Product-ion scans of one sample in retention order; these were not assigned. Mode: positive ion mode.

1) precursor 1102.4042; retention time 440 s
Major (over 15%): 644.012,645.016
Minor (up to 15%): 481.369,482.369

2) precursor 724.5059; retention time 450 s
Major (over 15%): 425.214,426.217
Minor (up to 15%): 365.196,427.216

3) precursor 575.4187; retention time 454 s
Major (over 15%): 575.413
Minor (up to 15%): 173.077,189.052,337.211,393.213,456.299

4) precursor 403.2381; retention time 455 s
Major (over 15%): 129.018,139.002,151.075
Minor (up to 15%): 111.007,123.079,150.141,152.080,175.109,185.079,191.110

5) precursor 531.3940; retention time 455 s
Major (over 15%): 203.098,243.970,281.105,311.190,329.204,461.257,479.265

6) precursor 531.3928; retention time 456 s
Major (over 15%): 531.387
Minor (up to 15%): 96.091,133.098,176.985,177.103,194.935,275.018,395.142

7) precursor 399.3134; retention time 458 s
Major (over 15%): 399.309
Minor (up to 15%): 311.294,312.297,319.190,323.232

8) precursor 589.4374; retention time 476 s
Major (over 15%): 262.921,343.167,471.370

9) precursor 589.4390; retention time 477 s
Major (over 15%): 203.013,587.381,587.422

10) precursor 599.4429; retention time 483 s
Major (over 15%): 319.194,337.204,338.209
Minor (up to 15%): 320.195,355.216,356.218

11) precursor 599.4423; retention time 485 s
Major (over 15%): 319.194,337.205,338.207
Minor (up to 15%): 320.201,325.211,355.218

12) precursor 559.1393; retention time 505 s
Major (over 15%): 559.132
Minor (up to 15%): 80.946,194.017,197.079,221.070,225.045,301.214,364.996

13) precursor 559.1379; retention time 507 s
Major (over 15%): 559.132
Minor (up to 15%): 140.987,223.064,225.041,226.948,269.001,285.005,301.060,339.254,356.067,357.067,358.068,359.066,361.034,557.407

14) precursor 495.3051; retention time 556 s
Major (over 15%): 495.301
Minor (up to 15%): 235.127

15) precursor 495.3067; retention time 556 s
Major (over 15%): 495.300
Minor (up to 15%): 207.106,277.145,493.221

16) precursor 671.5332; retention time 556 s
Major (over 15%): 303.301,321.318,338.341
Minor (up to 15%): 95.086,97.101,111.080,114.093,121.103,123.116,125.095,177.162,198.185,282.281,309.261,322.318,339.344,355.263,356.266,357.276,360.330

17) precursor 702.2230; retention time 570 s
Major (over 15%): 149.042,167.052,184.892,199.061,223.064,281.053,282.277,285.008,299.062,300.060,307.286,346.791,355.072,356.073,357.069,359.028,360.030,361.029,371.104,372.100,429.088

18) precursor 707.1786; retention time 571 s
Major (over 15%): 707.169
Minor (up to 15%): 223.060,224.068,225.063,226.945,242.859,244.840,284.810,285.011,287.005,300.054,343.011,355.068,356.067,357.069,361.022,367.178,372.102,373.098,430.100,431.085,432.084

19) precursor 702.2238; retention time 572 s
Major (over 15%): 223.062,285.015,299.063,341.017,355.070,356.071,357.070,359.027,371.102,429.090
Minor (up to 15%): 184.887,224.068,225.043,281.050,297.081,301.058,358.072,360.026,372.105,373.089,430.090,445.112

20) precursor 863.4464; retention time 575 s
Major (over 15%): 695.518,696.526
Minor (up to 15%): 226.946,242.850,360.324,696.467,697.529

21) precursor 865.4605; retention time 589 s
Major (over 15%): 697.537,698.540
Minor (up to 15%): 699.545,700.544

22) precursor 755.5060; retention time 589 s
Major (over 15%): 719.518,720.526,721.529
Minor (up to 15%): 225.108,284.820,357.273,698.543

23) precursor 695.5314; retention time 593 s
Major (over 15%): 695.526
Minor (up to 15%): 90.978,190.903,284.816,321.240,357.279,358.287,641.440,693.434,693.479

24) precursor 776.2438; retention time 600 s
Major (over 15%): 223.063,281.051,299.060,341.020,355.070,356.071,357.067,359.031,371.101,372.102,429.089
Minor (up to 15%): 149.045,225.045,285.007,297.081,300.062,358.070,360.029,361.026,430.087,431.088,445.122

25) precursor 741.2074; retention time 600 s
Major (over 15%): 147.066,167.057,281.050,299.062,300.061,341.020,355.070,359.030,415.036,416.038,429.091
Minor (up to 15%): 149.043,150.044,221.083,225.043,239.091,240.097,285.010,301.059,344.975,360.038,503.105

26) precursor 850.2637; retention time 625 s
Major (over 15%): 223.064,299.063,355.070,356.072,357.070,359.028,371.101,372.103,373.099,429.088,430.090,445.116
Minor (up to 15%): 224.064,281.053,285.009,297.083,301.058,341.015,431.089,446.119,447.114,503.110

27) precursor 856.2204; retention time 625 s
Major (over 15%): 223.060,282.054,297.083,299.062,300.065,301.064,355.070,356.071,357.070,358.070,359.029,360.026,361.025,371.101,372.103,373.097,430.087,431.084,445.118,446.121
Minor (up to 15%): 374.098,432.089

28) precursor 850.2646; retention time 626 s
Major (over 15%): 223.063,299.061,355.070,356.072,357.071,359.030,371.101,372.105,429.088,445.117
Minor (up to 15%): 281.051,285.009,297.084,341.020,358.066,360.031,361.026,373.098,430.091,431.088,446.118,447.121

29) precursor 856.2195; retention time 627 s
Major (over 15%): 223.065,285.006,297.084,299.063,301.060,355.070,356.072,357.068,358.072,359.027,371.100,372.103,373.100,429.088,430.083,431.086,432.085,445.123,448.118
Minor (up to 15%): 224.065,300.066,374.098

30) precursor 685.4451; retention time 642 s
Major (over 15%): 685.435
Minor (up to 15%): 237.106,283.119,293.134,357.190,683.638

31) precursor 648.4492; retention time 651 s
Major (over 15%): 648.443
Minor (up to 15%): 190.902,237.112,467.086,467.307,645.319,645.469

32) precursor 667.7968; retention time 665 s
Major (over 15%): 667.788
Minor (up to 15%): 90.977,158.963,186.130,218.913,226.949,235.092,255.165,281.095,385.142,663.241,665.315

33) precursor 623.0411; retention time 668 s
Major (over 15%): 393.974,415.975,476.000,477.986,540.007,558.022
Minor (up to 15%): 125.991,158.965,161.018,189.096,216.922,221.026,226.950,248.978,307.149,333.946,343.147,414.960,455.993,539.915,541.001

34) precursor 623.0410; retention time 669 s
Major (over 15%): 90.975,393.963,415.971,455.987,475.989,477.990,540.005,558.014
Minor (up to 15%): 219.100,221.111,226.952,277.148,290.003,331.955,350.936,413.987,541.020,620.402

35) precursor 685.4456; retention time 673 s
Major (over 15%): 685.437
Minor (up to 15%): 90.976

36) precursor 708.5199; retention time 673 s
Major (over 15%): 495.268,551.329,552.323,607.393,608.395,663.453,664.461
Minor (up to 15%): 191.025,209.012,209.076,277.141,363.174,439.202,496.269,553.344,663.382,665.460

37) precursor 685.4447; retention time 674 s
Major (over 15%): 685.436

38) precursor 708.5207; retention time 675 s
Major (over 15%): 495.269,496.271,551.329,552.331,607.391,608.398,663.453,664.457
Minor (up to 15%): 226.950,439.204,440.208,497.283,553.335,609.400,665.452,708.514

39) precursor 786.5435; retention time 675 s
Major (over 15%): 122.097,124.086,125.089,551.331,607.390,608.391,663.454,664.464
Minor (up to 15%): 80.952,216.922,221.113,226.949,237.111,299.131,495.264,519.258,552.340,609.409,611.245,665.463,783.660,784.680

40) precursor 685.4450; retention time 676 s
Major (over 15%): 685.436

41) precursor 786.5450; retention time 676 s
Major (over 15%): 122.096,124.087,551.330,607.389,608.394,663.456,664.459
Minor (up to 15%): 209.076,226.957,495.270,552.335

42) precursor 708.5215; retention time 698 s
Major (over 15%): 706.147,706.479,706.821
Minor (up to 15%): 158.962,191.034,208.991,226.946,237.107,293.117,308.887,336.920,337.166,409.768,437.205,439.200,551.335,552.331,607.392,608.392,663.456,665.442

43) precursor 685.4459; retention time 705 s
Major (over 15%): 685.439
Minor (up to 15%): 123.039,158.965,216.918,218.925,226.947,343.221,346.889,365.156,683.625

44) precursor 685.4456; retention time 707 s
Major (over 15%): 685.436
Minor (up to 15%): 90.976,123.042,189.053,221.070,226.949,226.982,243.056,546.977,683.588

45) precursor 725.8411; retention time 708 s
Major (over 15%): 685.437,686.437
Minor (up to 15%): 216.923,226.952,267.173,270.990,315.195,346.998,352.894,396.981,486.973,519.271,687.448,722.488

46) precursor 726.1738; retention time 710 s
Major (over 15%): 685.434,686.442
Minor (up to 15%): 216.920,226.951,267.177,333.130,362.931,383.079,383.186,433.256,467.312,682.991,687.440,706.483

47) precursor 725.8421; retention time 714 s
Major (over 15%): 226.949,685.439,686.441,725.833
Minor (up to 15%): 158.964,235.130,295.152,352.899,438.284,555.041,587.136,663.300,663.459,679.493,687.445,723.382

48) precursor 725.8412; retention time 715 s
Major (over 15%): 158.963,685.438,686.439,725.834
Minor (up to 15%): 226.954,233.042,248.160,255.134,263.079,272.986,284.952,352.897,354.912,362.937,421.912,508.934,591.218,664.460,687.449,722.476,723.296,723.484

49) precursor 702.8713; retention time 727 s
Major (over 15%): 226.952,362.927
Minor (up to 15%): 90.977,158.964,294.940,430.917

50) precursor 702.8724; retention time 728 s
Major (over 15%): 226.952,362.926
Minor (up to 15%): 90.977,158.964,294.938,430.914

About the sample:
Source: Homo sapiens
Acquired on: maXis
Preparation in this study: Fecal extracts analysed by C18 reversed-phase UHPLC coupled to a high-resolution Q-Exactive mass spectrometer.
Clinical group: Crohn's disease
Material: feces
Dataset: IBD Severity Part 2 Human Samples
